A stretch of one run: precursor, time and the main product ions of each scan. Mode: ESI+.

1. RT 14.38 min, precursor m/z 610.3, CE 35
195.1 / 13
236.2 / 8
365.2 / 10
366.2 / 12
368.2 / 8
369.3 / 8
397.2 / 62
398.2 / 91
436.2 / 7
437.2 / 9
448.2 / 61
449.2 / 100
577.2 / 7
578.2 / 31

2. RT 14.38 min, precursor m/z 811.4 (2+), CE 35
666.2 / 14
679.8 / 11
680.5 / 48
681.4 / 7
723.0 / 19
736.7 / 100
737.5 / 31
788.5 / 18
793.6 / 13
1066.4 / 10
1164.5 / 7
1165.5 / 22
1166.5 / 6
1222.7 / 7

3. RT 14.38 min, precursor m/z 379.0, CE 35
310.0 / 32
311.0 / 100

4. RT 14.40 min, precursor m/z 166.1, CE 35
120.2 / 100
149.2 / 5

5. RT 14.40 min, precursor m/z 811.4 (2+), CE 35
666.2 / 11
666.9 / 5
680.2 / 52
681.1 / 12
722.9 / 15
736.7 / 100
737.5 / 25
788.4 / 21
793.3 / 5
794.0 / 6
1066.5 / 8
1164.5 / 9
1165.5 / 18
1222.5 / 6

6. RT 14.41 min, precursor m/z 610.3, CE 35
195.1 / 14
236.2 / 9
237.2 / 4
365.3 / 8
366.3 / 13
368.1 / 7
369.2 / 11
397.2 / 52
398.2 / 100
436.2 / 7
437.2 / 11
448.2 / 54
449.2 / 93
578.2 / 34

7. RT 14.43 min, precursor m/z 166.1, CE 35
120.2 / 100
149.2 / 4

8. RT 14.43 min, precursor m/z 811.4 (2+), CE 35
666.2 / 15
679.9 / 12
680.5 / 49
722.9 / 17
728.0 / 6
736.4 / 14
737.0 / 100
788.3 / 12
789.0 / 9
793.5 / 13
1066.5 / 9
1164.5 / 8
1165.5 / 16
1166.5 / 7

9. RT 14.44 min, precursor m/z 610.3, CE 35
195.1 / 15
196.2 / 6
236.2 / 5
366.3 / 12
368.2 / 5
369.2 / 10
397.2 / 48
398.2 / 100
436.2 / 10
437.2 / 13
448.2 / 56
449.2 / 98
578.3 / 36
592.1 / 6

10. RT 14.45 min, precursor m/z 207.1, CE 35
89.3 / 22
133.2 / 46
145.2 / 29
151.2 / 100
189.2 / 10

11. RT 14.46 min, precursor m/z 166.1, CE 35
120.2 / 100
149.0 / 5

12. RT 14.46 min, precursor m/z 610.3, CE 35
195.2 / 17
236.3 / 8
365.2 / 11
366.4 / 12
368.2 / 10
369.2 / 9
397.2 / 75
398.2 / 100
436.2 / 11
437.2 / 12
448.2 / 83
449.2 / 97
577.4 / 11
578.3 / 37

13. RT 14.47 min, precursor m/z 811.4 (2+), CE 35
666.4 / 15
680.1 / 47
681.0 / 13
722.8 / 12
723.6 / 6
736.7 / 100
737.4 / 26
788.5 / 25
794.0 / 6
1066.5 / 8
1164.5 / 9
1165.5 / 14
1166.5 / 6
1222.5 / 8

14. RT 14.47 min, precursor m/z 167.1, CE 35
120.2 / 15
121.2 / 100
150.1 / 5

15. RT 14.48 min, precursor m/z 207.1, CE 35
89.3 / 24
133.3 / 53
145.2 / 37
151.2 / 100
189.1 / 10

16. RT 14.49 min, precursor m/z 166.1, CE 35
120.2 / 100
149.2 / 5

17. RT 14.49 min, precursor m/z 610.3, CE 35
195.2 / 14
196.1 / 5
236.2 / 7
237.2 / 6
365.2 / 7
366.3 / 14
369.1 / 8
397.2 / 63
398.2 / 100
436.2 / 6
437.2 / 13
448.2 / 55
449.2 / 98
578.3 / 37

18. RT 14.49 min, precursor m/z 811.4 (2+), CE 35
666.2 / 13
666.9 / 5
680.3 / 52
681.0 / 15
722.8 / 12
736.4 / 17
737.0 / 100
788.3 / 19
789.1 / 8
793.6 / 10
1066.5 / 6
1164.6 / 10
1165.6 / 14
1222.5 / 9

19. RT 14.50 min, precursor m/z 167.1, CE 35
120.2 / 30
121.2 / 100
150.1 / 4

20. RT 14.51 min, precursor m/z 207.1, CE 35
89.3 / 22
133.2 / 53
145.2 / 32
151.1 / 100
189.0 / 10

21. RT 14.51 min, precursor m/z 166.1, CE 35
120.2 / 100
149.1 / 4

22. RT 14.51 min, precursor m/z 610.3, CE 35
195.1 / 12
236.2 / 8
237.2 / 6
365.2 / 8
366.3 / 12
368.3 / 7
369.2 / 10
397.2 / 52
398.2 / 100
437.3 / 11
448.2 / 53
449.2 / 92
578.2 / 33
592.3 / 6

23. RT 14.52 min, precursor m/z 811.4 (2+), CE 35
666.3 / 22
680.3 / 73
722.7 / 11
727.7 / 6
736.8 / 100
737.5 / 29
788.4 / 29
794.0 / 8
1065.4 / 5
1066.4 / 8
1164.6 / 10
1165.5 / 20
1166.5 / 8
1222.5 / 9

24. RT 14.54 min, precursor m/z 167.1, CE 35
120.4 / 19
121.2 / 100
150.1 / 5

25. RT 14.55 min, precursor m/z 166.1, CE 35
120.2 / 100
149.2 / 5

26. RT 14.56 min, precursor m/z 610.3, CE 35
195.2 / 19
196.2 / 8
236.1 / 9
365.3 / 9
366.3 / 13
368.3 / 8
369.2 / 11
397.2 / 58
398.2 / 84
436.3 / 6
437.2 / 14
448.2 / 56
449.2 / 100
578.4 / 32

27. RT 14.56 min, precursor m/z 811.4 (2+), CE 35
666.3 / 18
680.2 / 51
680.9 / 18
722.8 / 16
723.5 / 7
728.1 / 7
736.8 / 100
737.5 / 34
788.3 / 22
789.1 / 7
793.6 / 11
1164.5 / 8
1165.5 / 23
1222.5 / 10

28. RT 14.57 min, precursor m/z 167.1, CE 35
120.2 / 23
121.2 / 100
150.1 / 5

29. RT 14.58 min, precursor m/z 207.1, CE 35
89.3 / 24
133.2 / 56
145.2 / 35
151.1 / 100
189.2 / 16

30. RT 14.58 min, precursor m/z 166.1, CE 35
120.2 / 100

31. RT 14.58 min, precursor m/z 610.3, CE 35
195.1 / 16
196.2 / 5
236.2 / 6
365.2 / 7
366.2 / 10
368.2 / 5
369.3 / 9
397.2 / 45
398.2 / 97
436.1 / 6
437.2 / 13
448.2 / 57
449.2 / 100
578.2 / 35

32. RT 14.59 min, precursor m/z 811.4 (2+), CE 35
666.6 / 13
679.9 / 9
680.5 / 43
723.0 / 14
736.9 / 100
737.9 / 7
788.3 / 14
788.9 / 6
793.6 / 6
1066.5 / 6
1164.5 / 5
1165.5 / 16
1166.5 / 5
1222.5 / 6

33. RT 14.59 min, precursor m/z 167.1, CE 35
120.3 / 25
121.2 / 100
150.2 / 5

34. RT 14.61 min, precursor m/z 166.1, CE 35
120.2 / 100
149.1 / 5

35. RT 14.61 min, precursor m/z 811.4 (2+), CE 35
666.2 / 16
680.1 / 49
680.8 / 16
722.7 / 15
736.7 / 100
737.4 / 26
788.3 / 18
789.0 / 7
793.5 / 10
1066.4 / 6
1164.5 / 10
1165.5 / 17
1166.5 / 7
1222.6 / 7

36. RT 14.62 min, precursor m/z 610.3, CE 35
195.2 / 17
236.2 / 9
365.2 / 7
366.2 / 17
368.2 / 6
369.1 / 10
397.2 / 56
398.2 / 99
436.2 / 7
437.1 / 14
448.2 / 54
449.2 / 100
578.1 / 43
593.3 / 6

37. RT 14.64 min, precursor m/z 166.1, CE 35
120.2 / 100
149.2 / 6

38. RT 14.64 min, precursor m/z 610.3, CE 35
195.1 / 18
196.2 / 7
236.2 / 12
365.2 / 7
366.2 / 13
369.3 / 9
397.2 / 51
398.2 / 100
436.2 / 9
437.1 / 12
448.2 / 49
449.2 / 97
577.4 / 5
578.3 / 34

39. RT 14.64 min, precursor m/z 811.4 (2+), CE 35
666.2 / 11
680.2 / 42
680.9 / 13
722.7 / 9
723.4 / 5
736.3 / 11
737.1 / 100
788.4 / 17
793.6 / 9
1066.5 / 5
1164.5 / 7
1165.6 / 19
1166.5 / 5
1222.5 / 8

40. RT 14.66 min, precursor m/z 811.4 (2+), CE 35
666.4 / 15
680.2 / 59
681.0 / 17
722.8 / 12
723.4 / 9
728.1 / 8
736.7 / 100
737.4 / 38
788.5 / 26
793.6 / 11
1066.5 / 7
1164.3 / 9
1165.4 / 22
1222.5 / 10

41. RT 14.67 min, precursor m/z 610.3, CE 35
195.1 / 13
196.2 / 6
236.2 / 7
365.2 / 7
366.3 / 13
368.2 / 6
369.2 / 12
397.2 / 60
398.2 / 88
436.3 / 8
437.2 / 12
448.2 / 54
449.2 / 100
578.2 / 35

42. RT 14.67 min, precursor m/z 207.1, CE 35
89.2 / 20
133.2 / 48
145.3 / 30
151.1 / 100
189.2 / 9

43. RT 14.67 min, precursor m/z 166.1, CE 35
120.2 / 100
149.1 / 5

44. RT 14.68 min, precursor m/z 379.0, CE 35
310.0 / 33
311.0 / 100

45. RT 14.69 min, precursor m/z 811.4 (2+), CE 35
666.2 / 15
680.2 / 40
681.0 / 13
722.8 / 13
728.0 / 5
736.9 / 100
737.8 / 6
788.5 / 22
793.4 / 8
1066.5 / 6
1164.6 / 8
1165.5 / 15
1166.7 / 5
1222.6 / 8

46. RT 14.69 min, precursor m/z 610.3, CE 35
195.2 / 16
196.2 / 6
365.3 / 6
366.2 / 13
368.2 / 8
369.2 / 9
397.2 / 46
398.2 / 100
436.2 / 6
437.1 / 9
448.1 / 44
449.2 / 95
578.3 / 32
593.3 / 6

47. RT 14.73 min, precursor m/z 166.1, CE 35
120.2 / 100
149.2 / 5

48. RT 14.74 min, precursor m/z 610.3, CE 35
195.2 / 12
196.2 / 5
236.3 / 7
365.3 / 9
366.3 / 14
369.3 / 11
397.3 / 52
398.2 / 82
436.3 / 8
437.2 / 9
448.2 / 50
449.2 / 100
578.1 / 37
592.3 / 5

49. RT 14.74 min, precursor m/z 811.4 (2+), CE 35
666.4 / 16
680.2 / 55
681.0 / 13
722.8 / 15
736.7 / 100
737.5 / 30
788.5 / 20
794.0 / 8
995.4 / 5
1066.5 / 8
1164.6 / 10
1165.5 / 16
1166.5 / 8
1222.6 / 8

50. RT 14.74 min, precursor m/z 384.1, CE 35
252.1 / 100

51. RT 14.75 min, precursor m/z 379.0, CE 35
310.0 / 33
311.0 / 100

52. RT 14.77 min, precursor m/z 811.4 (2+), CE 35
666.2 / 15
680.2 / 47
681.0 / 13
722.7 / 13
736.8 / 100
737.5 / 29
788.6 / 22
793.6 / 12
1065.5 / 7
1066.5 / 9
1164.7 / 12
1165.6 / 19
1166.6 / 6
1222.5 / 9

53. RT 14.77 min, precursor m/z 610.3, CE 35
195.1 / 15
196.2 / 7
236.2 / 10
365.2 / 7
366.2 / 11
368.2 / 7
369.2 / 13
397.2 / 46
398.3 / 81
437.2 / 12
448.2 / 53
449.3 / 100
578.1 / 41
592.3 / 6

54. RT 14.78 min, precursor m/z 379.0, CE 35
310.0 / 34
311.0 / 100

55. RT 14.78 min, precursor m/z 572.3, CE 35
224.3 / 9
443.1 / 6
444.5 / 6
450.6 / 7
505.6 / 5
507.4 / 8
508.4 / 6
513.1 / 5
522.5 / 7
542.8 / 100
543.8 / 15
551.1 / 13
563.0 / 17
563.8 / 9

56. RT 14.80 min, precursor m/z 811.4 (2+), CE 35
666.2 / 10
666.9 / 4
680.0 / 26
680.6 / 48
722.9 / 16
736.8 / 100
737.5 / 30
788.5 / 23
793.9 / 7
1065.4 / 5
1066.4 / 8
1164.5 / 9
1165.5 / 18
1222.6 / 8

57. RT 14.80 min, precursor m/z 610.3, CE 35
195.1 / 14
196.2 / 6
236.2 / 8
365.1 / 10
366.3 / 12
368.3 / 6
369.3 / 9
397.2 / 56
398.2 / 95
436.2 / 8
437.2 / 10
448.2 / 54
449.3 / 100
578.3 / 36

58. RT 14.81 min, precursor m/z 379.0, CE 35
310.0 / 31
311.0 / 100

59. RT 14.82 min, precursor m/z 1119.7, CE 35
765.2 / 56
931.6 / 100

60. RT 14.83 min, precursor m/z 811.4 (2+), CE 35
666.3 / 19
680.4 / 74
722.9 / 21
728.0 / 10
736.7 / 100
737.5 / 45
788.5 / 19
793.5 / 15
995.3 / 5
1065.4 / 8
1066.4 / 11
1164.6 / 10
1165.6 / 23
1222.5 / 9

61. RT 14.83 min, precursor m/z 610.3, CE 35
195.1 / 20
196.1 / 8
365.2 / 12
366.3 / 15
368.2 / 9
369.2 / 9
397.2 / 84
398.2 / 97
436.1 / 13
437.1 / 12
448.2 / 100
449.2 / 99
577.2 / 13
578.2 / 36

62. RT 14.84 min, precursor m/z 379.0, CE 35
310.0 / 30
311.0 / 100

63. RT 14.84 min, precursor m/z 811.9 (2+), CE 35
666.2 / 8
666.9 / 10
680.1 / 21
680.8 / 29
681.4 / 10
723.4 / 8
737.1 / 100
737.9 / 19
788.9 / 21
794.4 / 7
1067.4 / 5
1165.5 / 11
1166.6 / 12
1223.6 / 5

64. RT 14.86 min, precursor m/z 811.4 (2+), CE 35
666.5 / 18
680.3 / 61
681.0 / 18
722.7 / 15
728.6 / 6
736.7 / 100
737.5 / 42
788.4 / 19
789.1 / 6
793.8 / 10
1164.5 / 8
1165.5 / 22
1166.6 / 7
1222.6 / 7

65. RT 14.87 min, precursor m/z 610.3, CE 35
195.1 / 15
196.3 / 7
236.2 / 8
365.2 / 8
366.3 / 12
368.2 / 7
369.3 / 8
397.2 / 50
398.2 / 98
436.3 / 9
437.2 / 10
448.3 / 55
449.2 / 100
578.4 / 31

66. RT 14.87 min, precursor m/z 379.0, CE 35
310.0 / 34
311.0 / 100

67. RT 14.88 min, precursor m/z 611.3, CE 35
195.1 / 15
196.2 / 12
366.2 / 11
367.3 / 12
397.3 / 40
398.2 / 77
399.3 / 87
437.1 / 14
438.1 / 13
448.2 / 21
449.2 / 72
450.2 / 100
578.3 / 12
579.3 / 44

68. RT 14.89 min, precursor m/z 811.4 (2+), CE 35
666.1 / 11
666.9 / 4
680.3 / 51
723.0 / 13
727.8 / 4
736.9 / 100
788.5 / 16
793.5 / 7
1065.4 / 4
1066.5 / 6
1164.5 / 6
1165.5 / 14
1166.5 / 5
1222.6 / 7

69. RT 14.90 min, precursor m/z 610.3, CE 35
195.2 / 16
236.3 / 9
365.2 / 10
366.2 / 14
368.2 / 8
369.1 / 8
397.2 / 65
398.2 / 99
436.3 / 8
437.3 / 10
448.2 / 75
449.1 / 100
577.4 / 10
578.3 / 34

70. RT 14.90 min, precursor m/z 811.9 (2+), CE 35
666.1 / 7
666.9 / 8
680.1 / 22
681.0 / 37
722.8 / 6
723.5 / 11
728.7 / 5
737.1 / 100
738.0 / 15
789.0 / 19
794.1 / 11
1165.5 / 9
1166.5 / 13
1223.5 / 6

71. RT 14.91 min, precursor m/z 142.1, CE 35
98.1 / 9
107.8 / 10
121.6 / 100
124.1 / 16
125.2 / 7
130.6 / 32
133.1 / 13

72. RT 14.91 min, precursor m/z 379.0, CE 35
310.1 / 43
310.9 / 100

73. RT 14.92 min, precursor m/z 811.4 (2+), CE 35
665.9 / 9
666.6 / 11
680.2 / 57
681.0 / 16
722.9 / 22
727.7 / 7
736.8 / 100
737.5 / 35
788.5 / 28
1066.5 / 10
1164.5 / 7
1165.5 / 21
1166.5 / 7
1222.7 / 8

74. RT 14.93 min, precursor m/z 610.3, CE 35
195.2 / 22
236.1 / 10
365.3 / 11
366.2 / 15
368.2 / 13
369.3 / 9
397.2 / 95
398.2 / 88
436.0 / 19
437.2 / 10
448.2 / 100
449.2 / 98
577.2 / 14
578.2 / 36

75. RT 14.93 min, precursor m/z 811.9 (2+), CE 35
666.0 / 5
666.9 / 11
679.9 / 10
680.7 / 41
681.4 / 9
723.5 / 11
736.3 / 9
737.3 / 100
788.8 / 16
794.0 / 9
1164.5 / 5
1165.5 / 9
1166.5 / 13
1223.6 / 5

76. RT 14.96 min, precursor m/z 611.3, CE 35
195.1 / 12
365.2 / 11
366.2 / 12
367.2 / 17
397.2 / 46
398.2 / 76
399.2 / 100
437.2 / 15
438.1 / 14
448.3 / 35
449.3 / 99
450.2 / 94
578.5 / 10
579.3 / 41

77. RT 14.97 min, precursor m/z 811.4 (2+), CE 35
666.2 / 13
679.9 / 20
680.6 / 50
723.2 / 14
727.8 / 6
736.7 / 100
737.4 / 23
788.3 / 19
793.7 / 11
1066.5 / 9
1164.4 / 9
1165.5 / 19
1166.5 / 6
1222.5 / 8

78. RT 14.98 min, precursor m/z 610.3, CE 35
195.1 / 15
196.2 / 8
236.3 / 10
366.3 / 12
368.3 / 9
369.2 / 10
397.3 / 57
398.2 / 97
436.2 / 9
437.2 / 9
448.2 / 63
449.2 / 100
577.4 / 10
578.3 / 36

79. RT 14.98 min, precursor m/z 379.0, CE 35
310.0 / 32
311.0 / 100

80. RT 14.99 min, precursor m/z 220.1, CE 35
90.2 / 40
116.2 / 5
174.1 / 5
184.2 / 29
202.1 / 100

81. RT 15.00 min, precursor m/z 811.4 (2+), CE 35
666.3 / 11
680.4 / 61
723.1 / 20
736.7 / 100
737.6 / 39
788.5 / 18
793.7 / 9
1065.6 / 5
1066.5 / 6
1164.5 / 11
1165.4 / 18
1166.5 / 6
1222.6 / 8

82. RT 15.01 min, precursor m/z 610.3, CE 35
195.2 / 17
196.3 / 8
236.3 / 9
365.2 / 9
366.2 / 13
368.2 / 8
369.2 / 10
397.2 / 56
398.2 / 100
436.2 / 8
437.2 / 14
448.2 / 55
449.3 / 89
578.3 / 31

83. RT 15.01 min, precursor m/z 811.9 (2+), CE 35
666.7 / 13
680.1 / 25
680.9 / 46
722.7 / 8
723.5 / 19
728.6 / 7
736.8 / 45
737.5 / 100
789.0 / 26
794.0 / 14
1164.6 / 7
1165.5 / 12
1166.5 / 18
1223.5 / 6

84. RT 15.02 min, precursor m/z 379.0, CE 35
310.0 / 35
311.0 / 100

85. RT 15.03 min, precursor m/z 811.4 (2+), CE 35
666.4 / 13
680.2 / 46
680.8 / 14
722.7 / 8
723.6 / 7
736.9 / 100
788.3 / 13
789.0 / 7
793.5 / 9
1066.5 / 9
1164.7 / 7
1165.5 / 16
1166.4 / 7
1222.4 / 8

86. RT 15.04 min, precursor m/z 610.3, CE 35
195.2 / 18
236.2 / 9
365.2 / 8
366.3 / 13
368.2 / 11
369.3 / 9
397.2 / 74
398.2 / 100
436.2 / 11
437.2 / 15
448.2 / 76
449.2 / 98
577.3 / 11
578.4 / 35

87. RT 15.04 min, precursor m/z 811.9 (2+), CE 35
666.2 / 7
666.9 / 13
680.2 / 26
680.9 / 52
723.1 / 14
736.7 / 41
737.5 / 100
789.1 / 27
794.2 / 14
1067.5 / 7
1164.6 / 9
1165.5 / 10
1166.5 / 18
1223.5 / 7

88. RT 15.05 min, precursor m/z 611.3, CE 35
195.2 / 15
196.2 / 9
237.3 / 12
366.2 / 13
367.2 / 12
397.2 / 35
398.2 / 86
399.3 / 85
437.2 / 12
438.2 / 15
448.2 / 26
449.3 / 93
450.2 / 100
579.3 / 43

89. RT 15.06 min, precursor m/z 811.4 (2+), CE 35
665.8 / 6
666.5 / 14
680.1 / 57
681.0 / 10
723.1 / 10
736.6 / 100
737.4 / 19
788.1 / 15
789.0 / 7
793.1 / 6
1065.4 / 7
1066.5 / 6
1164.5 / 14
1165.5 / 13

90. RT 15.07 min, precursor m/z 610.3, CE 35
195.1 / 17
236.2 / 7
365.2 / 8
366.3 / 13
368.2 / 9
369.3 / 7
397.2 / 76
398.2 / 99
436.2 / 13
437.2 / 12
448.2 / 83
449.2 / 100
577.2 / 10
578.2 / 33

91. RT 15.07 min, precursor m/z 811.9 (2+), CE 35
666.0 / 11
667.0 / 16
679.9 / 14
680.6 / 52
681.4 / 16
723.5 / 15
736.7 / 47
737.5 / 100
788.8 / 24
789.5 / 9
794.1 / 15
1165.5 / 14
1166.5 / 18
1223.5 / 9

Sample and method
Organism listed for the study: Spinacia oleracea
Acquired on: LTQ-FT (Thermo Fisher Scientific)
Sample: tissue: leaf; organism: Spinacia oleracea; cultivar: Nihon
Title: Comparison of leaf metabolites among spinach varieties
